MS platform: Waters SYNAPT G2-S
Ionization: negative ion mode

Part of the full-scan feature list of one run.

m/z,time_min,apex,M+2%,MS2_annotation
273.004,2.40,1.3e4,-,
128.035,2.40,9.6e3,-,
403.154,2.40,5.5e3,-,
210.075,2.40,5.4e3,-,
193.049,2.40,4.1e3,-,
165.055,2.40,3.2e3,-,
206.080,2.40,3.1e3,-,
322.089,2.40,2.2e3,-,
405.097,2.40,1.8e3,-,
306.097,2.40,1.3e3,-,
303.050,2.40,1.0e3,-,
241.117,2.46,1.6e5,-,C11H17N2O4-
287.020,2.46,1.6e5,-,
230.995,2.46,8.5e4,4,
367.098,2.46,2.7e4,-,
151.039,2.46,2.0e4,-,
345.151,2.46,1.7e4,-,
295.126,2.46,1.6e4,-,
261.005,2.46,1.5e4,-,
207.065,2.46,1.0e4,-,
246.036,2.46,6.5e3,-,
401.175,2.46,6.2e3,-,
525.114,2.46,3.1e3,-,
335.130,2.46,2.8e3,-,
243.122,2.46,2.5e3,-,
429.042,2.46,2.3e3,-,
183.064,2.46,1.3e3,-,
299.019,2.46,1.1e3,-,
230.011,2.52,1.8e5,-,
242.010,2.52,3.0e4,-,
150.055,2.52,2.0e4,-,
371.128,2.52,1.1e4,-,
415.027,2.52,1.1e4,-,
261.041,2.52,1.1e4,-,
107.050,2.52,7.9e3,-,
373.108,2.52,7.3e3,-,
347.156,2.52,7.1e3,-,
162.055,2.52,5.1e3,-,
331.045,2.52,3.4e3,-,
291.086,2.52,2.0e3,-,
181.086,2.52,1.9e3,-,
425.100,2.52,1.6e3,-,
197.081,2.52,1.5e3,-,
429.168,2.52,1.1e3,-,
259.025,2.60,2.7e4,-,C10H11O6S-
194.044,2.60,1.7e4,-,
257.010,2.60,1.2e4,-,
177.055,2.60,4.5e3,-,
137.060,2.60,3.5e3,-,
370.055,2.60,2.7e3,-,
327.104,2.60,2.1e3,-,
435.083,2.60,1.5e3,-,
201.112,2.66,2.8e4,-,
343.135,2.66,8.2e3,-,
455.146,2.66,8.1e3,-,
215.091,2.66,4.5e3,-,
237.073,2.66,2.6e3,-,
368.075,2.66,2.5e3,-,
341.119,2.66,2.1e3,-,
205.048,2.66,1.8e3,-,
411.121,2.66,1.6e3,-,
301.035,2.66,1.4e3,-,
273.040,2.66,1.0e3,-,
345.150,2.74,1.8e5,-,
203.000,2.74,1.7e5,-,C7H7O5S-
123.045,2.74,1.8e4,-,
413.136,2.74,1.8e4,-,
245.047,2.74,1.6e4,-,
469.126,2.74,6.2e3,-,
447.216,2.74,3.8e3,-,
349.146,2.74,2.7e3,-,
353.082,2.74,2.6e3,-,
239.089,2.74,2.1e3,-,
331.099,2.74,1.9e3,-,
395.091,2.74,1.7e3,-,
421.164,2.74,1.3e3,-,
373.108,2.80,1.8e4,-,
264.085,2.80,1.6e4,-,
363.123,2.80,4.4e3,-,
229.016,2.80,3.7e3,-,
385.105,2.80,2.3e3,-,
329.029,2.80,2.3e3,-,
157.086,2.80,1.8e3,-,
409.107,2.80,1.3e3,-,
350.083,2.88,3.7e4,-,
427.190,2.88,3.5e4,-,
193.034,2.88,1.6e4,-,
113.024,2.88,1.3e4,-,
192.065,2.88,9.9e3,-,
245.010,2.88,8.2e3,-,
153.019,2.88,4.7e3,-,
351.065,2.88,4.4e3,-,
319.045,2.88,2.4e3,-,
495.176,2.88,2.0e3,-,
173.081,2.88,1.9e3,-,
187.006,2.94,3.9e6,-,C7H7O4S-
107.050,2.94,2.4e5,-,
254.992,2.94,1.6e3,-,
273.004,3.00,1.9e4,-,
194.045,3.00,1.8e4,-,
